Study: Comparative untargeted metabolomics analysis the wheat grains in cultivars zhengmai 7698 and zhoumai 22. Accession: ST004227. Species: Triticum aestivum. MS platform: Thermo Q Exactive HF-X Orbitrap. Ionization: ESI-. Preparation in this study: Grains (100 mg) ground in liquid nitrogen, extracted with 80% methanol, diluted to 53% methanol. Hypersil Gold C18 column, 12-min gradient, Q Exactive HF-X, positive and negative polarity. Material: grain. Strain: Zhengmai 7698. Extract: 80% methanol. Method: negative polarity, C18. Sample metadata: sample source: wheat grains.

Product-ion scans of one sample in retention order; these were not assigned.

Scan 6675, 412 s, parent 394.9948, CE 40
190.9280:100 146.9377:80 102.9477:75 374.9972:63 354.9915:59 314.9928:50 334.9915:47 326.9930:31 328.9892:25 300.9828:25 346.9941:19 268.9864:18 92.9952:17 306.9831:16 116.9953:16 327.2195:15 290.9897:15 286.9970:14 288.9912:13 130.9931:13 278.9870:13 202.9944:11

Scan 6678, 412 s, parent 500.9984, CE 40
213.8088:100 213.8473:55 421.0026:46 461.0017:45 300.9973:45 481.0083:33 440.9959:31 57.0336:26 400.9952:24 213.7703:23 213.8852:23 290.9915:21 433.0052:18 314.9919:18 364.9898:17 232.9284:16 252.2107:16 396.9897:16 112.9849:15 476.1545:15 129.0581:15

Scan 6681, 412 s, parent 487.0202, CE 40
216.1805:100 446.9979:79 467.0069:73 426.9986:69 216.2063:38 302.9906:35 386.9890:33 406.9958:33 348.9938:23 112.9857:23 363.0101:22 290.9899:22 429.0000:19 301.0061:19 177.1955:17 170.9866:16

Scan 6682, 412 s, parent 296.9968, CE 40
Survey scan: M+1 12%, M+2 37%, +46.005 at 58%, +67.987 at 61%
297.0012:100 276.9891:40 213.9065:37 228.9890:36 256.9828:34 248.9956:16 229.1808:11 149.0106:9 160.9772:8 264.9886:7 92.9277:6 132.9809:5 281.0181:4 190.9941:4 209.0038:4 236.9976:3 188.9974:3 180.9898:3 140.9959:3 116.9954:3 102.9561:3 226.9954:3

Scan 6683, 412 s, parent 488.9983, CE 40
148.9559:100 469.0061:55 300.9937:55 284.9358:49 216.9457:36 449.0014:33 428.9989:29 408.9910:28 388.9924:27 120.9618:23 333.0001:18 266.9864:18 264.9930:17 329.4038:17 204.9901:16 287.3594:16 175.0173:14 70.9227:14 416.0946:14 68.9949:13

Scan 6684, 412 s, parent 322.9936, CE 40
302.9918:100 214.2209:48 216.9897:40 214.1947:39 283.0094:37 282.9840:31 262.9915:30 300.9895:24 254.9896:22 116.9956:20 214.9945:18 235.0017:16 92.9952:15 242.9894:14 266.9879:13 272.9998:12 256.9856:10 187.1347:8 178.9933:8 274.9941:8 192.9901:7 187.0013:7

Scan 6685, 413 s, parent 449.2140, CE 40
112.9845:100 381.2263:94 313.2383:91 428.9995:43 408.9883:42 300.9988:34 388.9940:30 368.9911:23 302.9900:13 264.9917:12 340.9899:12 92.9950:12 348.9904:11 174.9563:11 252.9897:9 342.9885:9 290.9902:8 240.9918:8 171.1028:7 146.9633:7 322.9951:7 244.9477:7

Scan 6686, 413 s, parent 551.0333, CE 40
213.7588:100 301.0078:19 491.0070:16 510.9935:11 531.0004:9 430.9924:8 410.9976:8 346.9963:7 326.9868:7 278.9212:7 367.0066:7 450.9903:6 266.9887:6 83.9671:6 405.2344:6 271.7480:6 68.9948:6 397.3546:6 85.9954:5

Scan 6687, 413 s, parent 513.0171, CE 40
214.8506:100 300.9871:40 104.9536:37 112.9855:31 492.9998:28 214.8768:27 240.9323:22 452.9849:20 473.0077:20 432.9997:19 308.9196:17 346.9958:17 326.9914:16 412.9909:14 364.9894:14 190.9935:12 392.9951:11 451.2170:10 54.9198:10 204.9928:10 174.9576:10 77.0040:9

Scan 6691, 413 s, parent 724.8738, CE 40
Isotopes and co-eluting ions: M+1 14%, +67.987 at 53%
300.9873:100 112.9850:29 418.4021:24 578.4297:22 127.9068:22 412.3650:21 273.1664:21 212.2206:20

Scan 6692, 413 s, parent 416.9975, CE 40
416.9913:100 397.0005:52 376.9951:43 356.9896:41 290.9855:26 300.9834:17 309.0006:16 288.9934:16 336.9973:15 371.2009:15 326.9887:11 328.9872:11 102.9565:9 313.2407:8 316.9869:8 240.9910:8 278.9886:8 302.9882:7 111.0004:6 108.9908:6 301.0175:6 92.0730:6

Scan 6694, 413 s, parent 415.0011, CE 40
414.9980:100 214.1665:55 374.9981:46 394.9948:41 214.1931:31 328.9839:27 354.9964:26 326.9911:20 334.9955:16 278.9886:15 240.9916:15 301.0109:13 288.9937:11 266.9885:10 314.9883:10 278.9185:9 346.9968:9 366.9879:9 306.9881:8 259.0022:7 286.9956:7 290.9885:7

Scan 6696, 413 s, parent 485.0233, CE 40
465.0074:100 445.0007:94 425.0031:94 301.0022:86 290.9885:49 376.9895:33 385.0042:33 378.9880:32 112.9855:30 365.0045:30 340.9868:30 266.0271:29 114.1528:28 369.4440:26

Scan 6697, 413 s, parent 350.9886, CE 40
213.7885:100 290.9924:53 330.9934:45 310.9928:28 302.9918:27 300.9834:24 264.9938:18 240.9919:14 216.9907:13 247.0025:12 178.9940:12 270.9997:12 262.9959:11 266.9879:11 59.0130:11 226.9953:11 244.9854:11 213.8136:9 283.1962:9 235.0019:8 283.0024:8 128.9962:8

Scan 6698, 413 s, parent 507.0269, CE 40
214.1541:100 284.9746:86 300.9988:36 447.0034:24 466.9999:24 487.0008:23 214.1295:22 426.9944:17 268.9462:16 102.9564:13 407.0025:10 166.9252:9 350.9937:9 52.9002:7 50.8955:7 152.8669:7 104.1198:7 305.8699:7

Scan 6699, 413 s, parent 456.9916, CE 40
456.9964:100 214.2544:95 396.9875:37 416.9970:36 437.0066:34 376.9946:31 214.2289:19 300.9741:18 290.9895:15 336.9891:14 174.9573:14 357.0031:12 302.9874:10 146.9608:9 288.9937:9 308.9971:8 313.3691:7 81.0200:7 346.9942:7 68.9949:6

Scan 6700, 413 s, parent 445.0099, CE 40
445.0084:100 214.2511:38 425.0025:37 364.9950:32 104.9539:30 384.9948:29 405.0002:27 240.9343:26 214.2117:25 112.9860:25 110.9761:20 301.0002:18 290.9907:18 344.9996:17 324.9964:15 377.1997:13 338.9903:12 152.9963:12 214.1748:11 314.9928:9 336.9939:9 318.9844:9

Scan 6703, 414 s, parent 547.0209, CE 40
215.0065:100 547.0154:32 300.9998:26 507.0096:17 527.0142:12 487.0110:11 426.9925:10 400.9885:9 467.0018:9 447.0023:8 218.0588:8

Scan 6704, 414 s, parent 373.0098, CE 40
357.0144:100 266.9866:88 352.9938:79 213.8661:79 332.9881:68 174.9554:58 304.9144:48 225.0073:46 208.9767:39 146.9602:38 312.9966:34 264.9886:29 213.8397:28 216.9922:25 301.0026:24 292.9898:23 282.9887:22 285.0003:22 286.9980:20 228.9918:15 304.9873:15 313.2432:14

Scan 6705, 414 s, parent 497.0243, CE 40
301.0058:100 457.0047:72 89.0239:50 477.0030:46 157.0125:45 436.9974:44 112.9853:33 416.9884:32 376.9961:29 292.9892:29 278.9911:27 216.9910:26 292.9539:25 144.1306:25 81.9536:24 444.1057:24 302.9885:24

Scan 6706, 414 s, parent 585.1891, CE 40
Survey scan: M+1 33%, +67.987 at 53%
112.9846:100 381.2261:38 313.2394:37 300.9753:18 180.9747:11 174.9566:9 248.9620:8 565.0206:7 449.2132:7 301.0165:6 146.9613:5 545.0172:5 525.0076:5 405.7266:4 484.9916:4 474.2855:4 271.8338:3 110.8610:3

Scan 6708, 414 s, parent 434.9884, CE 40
434.9932:100 213.8441:65 414.9978:44 213.8178:43 394.9860:36 300.9878:34 374.9966:28 328.9902:26 354.9904:21 326.9886:15 346.9942:13 288.9951:12 290.9906:9 276.9948:9 216.9919:9 297.0036:9 314.2458:8 349.0049:8 278.9886:7 107.8443:6 70.9360:6 50.0115:6

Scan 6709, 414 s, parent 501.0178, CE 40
213.7805:100 213.7550:30 481.0117:24 461.0063:20 300.9729:18 440.9863:16 421.0022:15 400.9908:13 301.0126:12 57.0338:11 276.9899:8 173.8122:8 127.9137:7 326.9882:7 92.9947:7 201.8035:7 390.9850:7 311.0022:7 74.1006:7 83.9813:6

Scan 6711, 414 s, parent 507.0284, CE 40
284.9744:100 213.7902:70 487.0078:36 466.9999:30 426.9936:29 300.9890:25 213.7483:23 447.0014:22 213.8241:19 102.9561:17 166.9251:16 386.9939:16 350.9909:14 352.9903:13 279.2363:11 336.2929:11 268.9457:11 436.2217:11 55.9832:11 340.9936:10 161.1360:10 127.9703:10

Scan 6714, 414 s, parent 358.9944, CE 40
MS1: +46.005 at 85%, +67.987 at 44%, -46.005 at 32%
358.9913:100 338.9931:48 318.9871:37 290.9844:37 301.0017:10 252.9920:10 298.9998:9 250.9960:8 254.9886:7 112.9850:7 271.0016:6 268.9872:6 240.9905:6 222.9624:6 202.9937:6 292.9838:5 288.9913:5 164.9965:4 310.9984:4 279.0141:3 96.0020:3 148.0630:3

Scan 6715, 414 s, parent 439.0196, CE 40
399.0033:100 216.8699:97 419.0018:90 378.9979:75 216.8968:70 338.9955:60 102.9559:42 358.9873:42 350.9885:36 301.0022:34 302.9901:34 371.1992:30 319.0052:28 334.9966:27 330.9889:27 371.2516:26 413.3805:24 264.9923:22 252.9936:20 167.7946:19 312.9958:19 205.0253:19

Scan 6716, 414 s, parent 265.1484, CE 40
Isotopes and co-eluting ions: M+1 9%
265.1477:100 96.9589:72 244.9828:35 216.9890:34 178.9917:15 221.1553:9 225.0000:6 112.9856:6 128.9963:5 176.9970:4 197.0038:4 214.9945:4 204.9926:3 194.9898:3 116.9961:2 166.9933:2 237.1142:2 194.1384:2

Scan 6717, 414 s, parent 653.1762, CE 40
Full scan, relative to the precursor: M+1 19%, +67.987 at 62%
215.1301:100 300.9889:30 112.9853:18 318.7020:10 173.0047:8 140.8681:8 407.1278:8 528.3691:8 84.1061:7 243.1054:7

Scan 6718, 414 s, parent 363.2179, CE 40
363.2182:100 158.9776:73 215.0279:41 130.9826:34 342.9975:33 302.9921:30 322.9903:29 226.9685:27 114.9881:15 314.9911:12 300.9861:11 274.9974:8 283.0023:7 172.0387:7 228.9923:6 256.9873:6 262.9965:6 278.9876:6 266.9885:5 68.9950:5 252.9925:5 226.9918:5

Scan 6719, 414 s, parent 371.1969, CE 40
371.2012:100 223.0281:73 214.2564:52 313.2389:38 350.9957:34 149.0086:33 302.9849:29 330.9897:28 304.9888:21 300.9959:20 89.0425:13 166.9254:13 290.9925:12 264.9932:10 227.1662:9 242.9895:8 254.9888:8 283.0018:7 138.9298:7 310.9961:7 262.9953:6 112.9857:6

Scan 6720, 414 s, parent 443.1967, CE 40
397.1911:100 102.9557:36 351.1854:30 402.9968:21 423.0054:20 382.9934:18 238.9315:18 300.9928:16 349.1698:14 112.9856:12 314.9915:11 78.9587:10 307.1126:10 362.9958:10 205.1618:9 170.9445:7 342.9841:7 266.9891:5 306.9235:5 352.9895:4 294.3032:4 441.1873:4

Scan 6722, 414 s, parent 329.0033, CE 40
288.9951:100 308.9966:91 240.9886:84 268.9887:76 300.9993:19 242.9895:18 92.9951:16 221.0036:14 171.1038:13 146.9241:12 59.0131:11 260.9966:11 218.9895:10 252.9908:10 216.9909:10 238.9973:10 294.9844:8

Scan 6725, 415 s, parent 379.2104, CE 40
174.9554:100 146.9602:46 242.9433:25 311.2228:12 358.9915:7 247.1312:6 379.2095:6 318.9868:6 338.9948:5 290.9846:5 118.9651:5 333.2058:4 213.7503:4 174.9317:3 300.9827:2

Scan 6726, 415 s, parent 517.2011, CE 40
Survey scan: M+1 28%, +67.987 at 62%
112.9845:100 381.2252:89 313.2387:81 214.9486:36 300.9821:10 477.0021:10 180.9747:9 497.0154:7 416.9886:6 171.1036:5 436.9916:5 174.9575:5 295.2291:4 372.9922:4 449.2177:4 266.9928:4 461.9074:3 397.0083:3 388.9850:3 116.9962:3

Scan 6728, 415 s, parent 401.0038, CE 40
400.9999:100 216.8880:51 380.9974:44 340.9937:41 360.9978:40 321.0024:20 264.9940:17 112.9860:16 312.9949:16 314.9908:15 290.9892:13 266.9887:13 216.9913:12 352.9865:9 300.9972:8 244.9874:8 316.9900:7 370.2050:7 252.9912:6 197.9976:6 142.9926:6 70.0287:5

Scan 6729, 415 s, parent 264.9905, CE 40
264.9885:100 96.9590:77 216.9892:40 244.9827:37 178.9916:18 112.9854:10 221.1564:8 224.9994:7 197.0027:4 176.9972:4 204.9909:4 194.9895:3 156.9911:3 214.2068:2 116.9959:2 115.9085:2

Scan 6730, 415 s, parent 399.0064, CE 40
399.0023:100 378.9988:57 338.9944:48 359.0020:47 290.9915:32 318.9846:17 300.9774:17 330.9865:13 302.9894:11 268.9860:10 301.0177:10 271.0011:10 92.9955:8 240.9917:7 130.9931:7 262.9955:7 328.9877:7 216.9893:7 309.9892:7 350.9958:7 186.9818:6 264.9919:6

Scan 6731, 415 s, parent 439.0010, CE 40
213.9712:100 439.0042:70 418.9943:35 300.9959:31 358.9981:27 378.9976:26 399.0021:25 338.9956:19 102.9566:15 350.9917:15 352.9901:13 371.2478:12 302.9900:12 371.1992:9 288.9951:8 290.9894:7 116.9962:7 354.9997:7 166.9249:7 108.9571:7 382.2972:7 393.2267:6

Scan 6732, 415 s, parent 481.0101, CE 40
481.0033:100 441.0043:41 420.9992:40 461.0051:40 300.9771:34 400.9928:32 255.2360:18 380.9900:18 333.0006:14 264.9910:13 71.8761:13 337.0111:12

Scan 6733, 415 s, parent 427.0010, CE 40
426.9979:100 406.9902:42 112.9847:37 366.9888:30 387.0025:27 222.9636:21 346.9966:20 290.9901:18 358.9976:13 326.9899:13 290.9541:12 340.9873:11 338.9893:11 154.9742:10 252.9917:10 300.9821:10 378.9934:7 92.9953:7 216.9913:7 86.9857:6 90.9110:6 102.1230:6

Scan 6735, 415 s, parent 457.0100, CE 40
437.0040:100 376.9924:87 416.9968:86 300.9891:79 397.0002:62 356.9915:29 290.9895:27 288.9937:27 336.9965:24 240.9931:22 302.9918:22 330.9828:21 321.0049:20 388.9917:19 316.9861:19 326.9922:19 328.9936:19 368.9906:19 174.9569:18 92.9956:17

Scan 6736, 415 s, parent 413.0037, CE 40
413.0027:100 214.1627:91 352.9927:48 373.0001:45 392.9950:37 300.9800:22 333.0007:18 306.9864:17 326.9931:13 264.9915:12 369.1772:12 276.9920:11 240.9923:10 302.9891:10 256.9864:9 228.9907:9 312.9912:9 324.9918:8 216.9902:8 278.9880:8 180.9894:7 344.9830:7

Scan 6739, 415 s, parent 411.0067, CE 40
390.9910:100 350.9955:87 370.9925:73 330.9898:60 302.9926:53 304.9898:39 301.0049:35 322.9943:27 264.9921:24 68.9951:20 283.0023:20 362.9980:18 310.9985:17 342.9849:16 343.2549:15 119.1214:14 340.9854:13 198.0114:13 154.8915:12 112.9857:11

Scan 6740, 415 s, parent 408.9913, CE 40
388.9945:100 368.9884:93 300.9900:71 340.9916:51 348.9951:33 321.0005:26 302.9880:25 290.9897:23 152.9963:23 204.9920:22 328.9951:22 318.9840:21 252.9914:20 272.9976:18 322.9919:14 308.9969:14 121.9438:14 83.0365:12

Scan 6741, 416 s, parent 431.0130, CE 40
158.9778:100 410.9969:94 390.9951:93 226.9656:80 370.9897:69 350.9944:68 300.9959:49 302.9885:37 130.9837:36 264.9932:31 282.9988:30 330.9868:25 342.9834:24 322.9950:22 114.9883:21 310.9990:21 314.9878:21 92.9952:19 340.9882:18 364.9885:18 142.9927:17 69.0653:16

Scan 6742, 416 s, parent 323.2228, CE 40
302.9921:100 323.2237:87 216.2352:55 291.1967:52 216.9882:45 282.9846:33 254.9904:29 262.9932:27 305.2176:24 283.0081:22 235.0018:17 116.9958:17 242.9895:14 214.9933:13 300.9751:12 71.0494:11 266.9893:10 301.0085:10 228.9912:10 178.9932:10 272.9968:9 305.1814:9

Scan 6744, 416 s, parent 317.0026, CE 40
112.9846:100 180.9725:11 248.9603:3

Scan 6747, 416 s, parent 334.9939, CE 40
314.9943:100 266.9910:57 294.9868:49 228.9923:38 333.2071:36 219.1765:24 274.9986:22 219.1498:22 295.0093:20 226.9959:20 247.0019:20 216.9920:17 244.9874:14 254.9890:13 178.9940:11 116.9959:11 317.2163:9 300.9825:9 170.9882:9 248.9999:8 204.9920:8 85.9302:7

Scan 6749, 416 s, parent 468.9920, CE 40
300.9896:100 448.9994:98 112.9856:85 408.9988:78 428.9964:76 368.9962:48 388.9898:46 292.9882:38 264.9921:36 248.9627:36 342.9868:27 314.9916:27 325.0151:24 305.8143:23 174.9299:20

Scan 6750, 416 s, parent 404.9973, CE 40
405.0019:100 364.9937:56 384.9984:41 324.9951:30 300.9935:28 344.9958:28 278.9910:21 276.9944:20 290.9859:12 296.9989:11 316.9873:10 281.0047:10 240.9911:10 304.9864:10 376.9893:10 132.9800:10 314.9866:9 356.9910:9 260.9992:9 266.9903:8 144.9746:8 116.9953:7

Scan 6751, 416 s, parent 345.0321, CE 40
324.9982:100 278.9868:87 300.9865:71 264.9935:70 276.9939:58 284.9980:58 305.0040:57 228.9916:43 316.9847:33 256.9854:32 190.9944:26 266.9893:22 116.9958:19 277.1442:18 276.9635:16 272.1678:15 74.0088:13

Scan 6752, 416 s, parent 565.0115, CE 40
215.0430:100 215.0163:50 300.9853:38 565.0112:33 525.0146:21 545.0162:19 484.9957:16 157.0124:15 400.9880:15 427.1284:13 112.9848:13 89.0233:13 93.9501:12 445.0019:12 62.9715:11

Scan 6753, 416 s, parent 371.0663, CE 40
223.0279:100 149.0087:44 350.9949:36 302.9846:28 313.2385:23 330.9893:22 89.0414:22 304.9825:21 300.9887:20 227.1656:17 166.9254:15 290.9937:12 254.9889:9 283.0034:7 371.0706:7 322.9946:7 264.9908:7 234.9136:6 262.9941:6 214.9948:5 174.9577:5 249.8347:5

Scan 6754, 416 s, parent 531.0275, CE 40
215.2545:100 300.9923:43 215.2283:40 491.0013:25 511.0063:24 146.9390:23 174.9568:19 102.9487:16 470.9959:15 190.9283:15 276.1827:15 451.0018:14 407.0150:12 506.9014:12 75.0188:11 305.7901:11

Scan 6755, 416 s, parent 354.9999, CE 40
354.9966:100 314.9933:63 334.9903:44 266.9855:26 287.2286:18 218.9870:18 215.2132:17 215.2524:16 228.9925:15 274.9994:15 306.9868:14 295.0035:12 279.2006:11 240.9925:10 288.9947:9 300.9903:9 247.0013:8 254.9897:8 264.9905:8 190.9927:8 204.9924:8 210.9999:8

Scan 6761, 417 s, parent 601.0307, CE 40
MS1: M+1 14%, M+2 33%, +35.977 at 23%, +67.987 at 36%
213.8873:100 300.9898:28 470.3847:7 418.1058:6 69.0293:5

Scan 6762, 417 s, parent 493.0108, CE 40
215.1611:100 452.9915:40 473.0049:31 300.9860:31 392.9843:21 364.9867:19 412.9890:18 432.9925:17 112.9855:13 288.9384:11 174.9572:9 179.2316:9 62.9880:9 56.0042:8 304.9974:8

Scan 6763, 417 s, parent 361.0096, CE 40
300.9913:100 340.9924:76 157.0111:55 89.0233:50 320.9969:47 254.9850:29 252.9922:27 280.9892:22 272.9990:21 290.9911:19 293.1818:18 204.9913:18 225.0000:11 294.9829:10 112.9850:10 292.9852:10 92.9952:8 266.9874:7 236.1071:7 54.0764:6 132.9560:6 281.7421:6

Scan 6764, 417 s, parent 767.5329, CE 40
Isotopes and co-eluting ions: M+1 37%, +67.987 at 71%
301.0076:100 300.9661:60 255.2356:47 71.0134:44 150.1203:38 728.3499:33

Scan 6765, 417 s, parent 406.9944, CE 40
213.7618:100 406.9987:86 386.9990:43 346.9919:41 366.9938:40 213.7878:37 326.9935:26 301.0091:25 290.9888:19 300.9664:14 298.9982:13 338.9896:12 318.9856:12 240.9910:12 358.9977:11 204.9903:11 266.9889:9 306.9995:9 340.9852:9 230.8812:8 254.9895:8 92.9951:8
